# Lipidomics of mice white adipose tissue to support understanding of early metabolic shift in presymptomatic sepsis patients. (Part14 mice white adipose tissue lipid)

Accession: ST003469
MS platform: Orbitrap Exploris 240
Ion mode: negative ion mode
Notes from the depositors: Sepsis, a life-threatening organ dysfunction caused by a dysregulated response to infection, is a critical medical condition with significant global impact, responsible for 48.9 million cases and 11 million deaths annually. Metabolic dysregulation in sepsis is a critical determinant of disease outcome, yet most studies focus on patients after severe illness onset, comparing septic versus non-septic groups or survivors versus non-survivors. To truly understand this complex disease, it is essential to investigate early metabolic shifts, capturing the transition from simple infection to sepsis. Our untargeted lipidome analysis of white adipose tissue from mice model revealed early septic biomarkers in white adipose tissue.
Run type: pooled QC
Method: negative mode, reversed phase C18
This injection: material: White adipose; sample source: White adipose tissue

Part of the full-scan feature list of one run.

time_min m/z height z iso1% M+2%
13.93 893.155 9.8e5 - - -
13.93 1072.168 6.9e5 - - -
13.93 1282.287 6.4e5 1 76 -
13.93 201.071 5.6e5 - - -
13.93 312.083 5.3e5 - - -
13.93 653.089 5.2e5 - - -
13.93 311.832 5.0e5 - - -
13.93 1301.230 4.8e5 - - -
13.93 1342.191 3.9e5 - - -
13.94 298.047 2.7e6 - - -
13.94 1102.259 2.2e6 1 105 59
13.94 299.044 2.0e6 - - -
13.94 1273.305 1.7e6 1 96 102
13.94 1248.502 1.6e6 - - -
13.94 203.074 1.1e6 - - -
13.94 1303.222 9.8e5 1 69 -
13.94 877.212 8.4e5 1 70 64
13.94 720.614 8.1e5 - - -
13.94 880.139 8.1e5 - - -
13.94 227.492 5.9e5 - - -
13.94 312.582 3.6e5 - - -
13.95 1101.262 1.8e6 - - -
13.95 1326.185 1.7e6 - - -
13.95 935.112 1.4e6 1 77 62
13.95 913.661 7.9e5 1 55 -
13.95 1388.166 5.8e5 1 58 -
13.96 1328.172 2.3e6 1 81 65
13.96 1337.196 1.2e6 - - -
13.96 1347.228 1.1e6 1 92 83
13.97 1269.224 1.8e6 1 54 35
13.97 671.100 1.0e6 1 52 36
13.97 1278.301 6.7e5 1 105 -
13.97 1350.216 4.8e5 - - -
13.97 1055.046 4.3e5 - - -
13.97 667.140 4.2e5 - - -
13.97 1176.282 3.7e5 - - -
13.98 1323.106 4.6e5 1 112 -
13.98 1212.224 4.5e5 - - -
13.98 1205.067 4.5e5 - - -
13.98 1186.126 4.2e5 - - -
13.98 1208.061 4.2e5 - - -
13.98 1296.112 3.6e5 - - -
13.98 1113.306 3.2e5 - - -
13.98 1241.142 3.1e5 - - -
13.99 1265.228 2.5e6 1 120 -
13.99 1194.160 8.5e5 1 98 -
13.99 1183.267 7.9e5 1 92 86
13.99 1181.178 7.7e5 - - -
13.99 1202.190 5.8e5 - - -
13.99 858.667 5.6e5 - - -
13.99 1214.221 5.0e5 - - -
13.99 1193.162 5.0e5 - - -
13.99 1163.229 4.8e5 - - -
13.99 1184.130 3.7e5 - - -
13.99 1253.067 2.6e5 1 89 -
14.00 1380.222 5.0e5 - - -
14.01 1131.134 3.0e5 - - -
14.01 1333.162 3.0e5 - - -
14.02 803.105 9.4e5 - - -
14.02 875.685 3.1e5 - - -
14.04 1233.260 1.7e6 1 95 -
14.04 1154.161 1.7e6 1 90 87
14.04 1144.133 1.3e6 1 92 -
14.04 1037.234 1.2e6 1 101 -
14.04 995.077 1.1e6 1 101 100
14.04 1126.210 7.2e5 1 63 40
14.04 805.105 5.7e5 1 56 -
14.04 1125.210 5.5e5 - - -
14.04 1015.198 4.9e5 1 45 -
14.04 1123.235 4.5e5 1 65 -
14.04 1063.240 3.6e5 - - -
14.04 1305.212 3.3e5 - - -
14.04 1081.243 2.8e5 - - -
14.04 1182.183 2.6e5 - - -
14.05 1146.134 1.4e6 1 73 53
14.05 637.589 4.4e5 1 65 -
14.05 1114.230 3.5e5 - - -
14.05 1041.084 3.2e5 1 71 69
14.05 1330.035 3.2e5 1 85 82
14.06 1011.200 1.8e6 - - -
14.06 748.135 1.3e6 1 36 -
14.06 811.127 2.9e5 1 71 -
14.07 1210.258 9.2e5 - - -
14.08 696.614 4.8e5 1 45 -
14.09 711.630 6.0e5 - - -
14.10 1368.151 2.2e6 1 105 93
14.10 1367.150 1.6e6 - - -
14.10 1415.158 8.3e5 - - -
14.10 1400.233 5.6e5 - - -
14.10 1073.165 4.5e5 - - -
14.10 1207.074 3.6e5 - - -
14.10 1484.143 2.9e5 - - -
14.11 935.110 8.8e5 1 93 81
14.11 206.973 7.1e5 - - -
14.11 1277.299 6.7e5 1 122 -
14.11 953.122 3.7e5 1 65 69
14.11 1482.144 3.2e5 - - -
14.12 1153.188 1.9e6 1 84 55
14.12 776.602 1.7e6 1 42 11
14.12 725.604 1.5e6 1 51 14
